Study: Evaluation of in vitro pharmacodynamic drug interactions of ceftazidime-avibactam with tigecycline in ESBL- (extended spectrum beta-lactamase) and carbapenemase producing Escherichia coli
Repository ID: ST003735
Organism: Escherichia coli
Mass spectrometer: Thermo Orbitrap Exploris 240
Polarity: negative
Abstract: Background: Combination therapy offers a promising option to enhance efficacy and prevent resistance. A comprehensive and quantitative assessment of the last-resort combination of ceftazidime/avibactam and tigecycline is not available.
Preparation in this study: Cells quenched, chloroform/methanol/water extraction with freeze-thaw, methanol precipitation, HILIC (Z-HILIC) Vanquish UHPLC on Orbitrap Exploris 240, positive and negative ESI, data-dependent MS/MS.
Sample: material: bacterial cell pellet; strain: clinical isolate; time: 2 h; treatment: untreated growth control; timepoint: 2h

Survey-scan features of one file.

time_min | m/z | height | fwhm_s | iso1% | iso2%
1.71 | 245.029 | 3.1e5 | 2 | - | -
1.71 | 133.992 | 2.7e5 | 4 | - | -
1.71 | 186.114 | 2.3e5 | 8 | 13 | -
1.71 | 136.892 | 1.3e5 | 21 | - | -
1.71 | 261.003 | 1.2e5 | 2 | - | -
1.71 | 193.023 | 9.9e4 | 4 | - | -
1.71 | 153.023 | 9.6e4 | 4 | - | -
1.71 | 199.953 | 9.1e4 | 4 | - | -
1.72 | 167.837 | 1.0e6 | 24 | - | -
1.72 | 171.832 | 3.1e5 | 48 | - | -
1.72 | 208.919 | 1.2e5 | 4 | - | -
1.72 | 103.040 | 8.3e4 | 4 | - | -
1.73 | 173.829 | 1.2e5 | 43 | - | -
1.74 | 169.834 | 8.4e5 | 46 | - | -
1.74 | 65.015 | 6.6e5 | 4 | - | -
1.75 | 285.146 | 9.7e4 | 5 | - | -
1.75 | 160.936 | 7.7e4 | 31 | - | -
1.76 | 132.868 | 1.2e6 | 4 | - | -
1.76 | 180.034 | 4.1e5 | 4 | - | -
1.76 | 163.084 | 9.2e4 | 6 | - | -
1.77 | 136.863 | 3.1e5 | 3 | - | -
1.78 | 193.072 | 8.2e4 | 4 | - | -
1.79 | 315.095 | 4.0e5 | 6 | 12 | -
1.79 | 155.874 | 3.1e5 | 4 | - | -
1.79 | 157.873 | 1.1e5 | 4 | - | -
1.80 | 211.098 | 8.2e4 | 8 | - | -
1.81 | 181.018 | 1.3e5 | 4 | - | -
1.82 | 106.041 | 1.1e6 | 5 | - | -
1.85 | 271.167 | 1.1e5 | 11 | - | -
1.86 | 171.012 | 9.7e5 | 4 | 6 | 3
1.86 | 65.015 | 7.9e5 | 16 | - | -
1.87 | 136.863 | 3.7e5 | 6 | - | -
1.87 | 214.145 | 9.4e4 | 8 | - | -
1.89 | 132.868 | 1.6e6 | 14 | - | -
1.89 | 203.035 | 1.3e6 | 4 | 10 | -
1.89 | 134.865 | 7.8e5 | 76 | - | -
1.89 | 202.027 | 1.8e5 | 3 | 10 | -
1.89 | 100.934 | 8.7e4 | 7 | - | -
1.89 | 138.860 | 6.9e4 | 50 | - | -
1.90 | 134.866 | 4.1e5 | 75 | - | -
1.91 | 106.041 | 1.8e6 | 3 | - | -
1.91 | 145.052 | 9.4e4 | 4 | - | -
1.91 | 232.925 | 9.4e4 | 60 | - | -
1.93 | 73.030 | 2.1e6 | 3 | - | -
1.94 | 156.912 | 7.6e4 | 33 | - | -
1.95 | 141.017 | 1.2e6 | 17 | - | -
1.95 | 342.240 | 2.0e5 | 7 | 19 | -
1.95 | 208.935 | 1.9e5 | 41 | - | -
1.95 | 405.236 | 9.4e4 | 8 | - | -
1.96 | 253.217 | 9.5e5 | 303 | - | -
1.96 | 378.217 | 1.3e5 | 7 | 23 | 34
1.97 | 61.018 | 2.2e6 | 2 | - | -
1.98 | 210.932 | 8.8e4 | 37 | - | -
1.99 | 180.037 | 7.6e4 | 4 | - | -
2.00 | 329.153 | 1.5e5 | 46 | - | -
2.00 | 286.912 | 8.1e4 | 56 | - | -
2.00 | 328.169 | 7.6e4 | 38 | - | -
2.03 | 132.868 | 1.4e6 | 2 | - | -
2.03 | 181.064 | 1.1e5 | 4 | - | -
2.07 | 132.868 | 1.3e6 | 17 | - | -
2.07 | 136.863 | 3.4e5 | 11 | - | -
2.07 | 180.924 | 2.4e5 | 51 | - | -
2.07 | 194.856 | 8.0e4 | 58 | - | -
2.07 | 320.074 | 6.8e4 | 4 | - | -
2.09 | 347.121 | 1.0e5 | 5 | - | -
2.10 | 203.940 | 1.4e5 | 4 | - | -
2.10 | 171.068 | 1.2e5 | 4 | - | -
2.11 | 143.072 | 1.7e5 | 10 | - | -
2.11 | 410.117 | 1.3e5 | 6 | - | -
2.11 | 383.098 | 1.2e5 | 5 | - | -
2.12 | 109.041 | 2.2e5 | 2 | - | -
2.12 | 145.052 | 1.5e5 | 3 | - | -
2.12 | 124.052 | 1.4e5 | 2 | - | -
2.12 | 107.045 | 1.2e5 | 2 | - | -
2.12 | 132.057 | 1.1e5 | 4 | - | -
2.12 | 107.036 | 1.1e5 | 2 | - | -
2.12 | 120.057 | 9.3e4 | 2 | - | -
2.12 | 92.026 | 9.1e4 | 2 | - | -
2.12 | 157.052 | 8.2e4 | 4 | - | -
2.12 | 130.041 | 7.7e4 | 2 | - | -
2.12 | 118.041 | 7.1e4 | 2 | - | -
2.12 | 133.052 | 6.8e4 | 4 | - | -
2.15 | 248.080 | 1.3e5 | 14 | - | -
2.15 | 390.181 | 8.9e4 | 7 | 19 | 24
2.15 | 354.204 | 7.4e4 | 8 | - | -
2.16 | 124.992 | 1.3e6 | 5 | - | -
2.17 | 417.200 | 8.6e4 | 8 | 21 | -
2.18 | 167.837 | 7.0e5 | 11 | - | -
2.18 | 182.922 | 9.1e4 | 33 | - | -
2.19 | 106.041 | 9.3e5 | 4 | - | -
2.20 | 165.023 | 2.1e5 | 6 | - | -
2.22 | 61.018 | 2.1e6 | 4 | - | -
2.23 | 136.863 | 2.9e5 | 4 | - | -
2.23 | 126.953 | 1.6e5 | 4 | - | -
2.25 | 131.072 | 4.9e5 | 25 | - | -
2.25 | 115.040 | 4.2e5 | 6 | 4 | -
2.31 | 155.002 | 4.8e5 | 44 | - | -
2.31 | 231.946 | 1.9e5 | 9 | 7 | 61
2.32 | 134.047 | 1.5e6 | 8 | 5 | -
2.32 | 136.863 | 3.3e5 | 7 | - | -
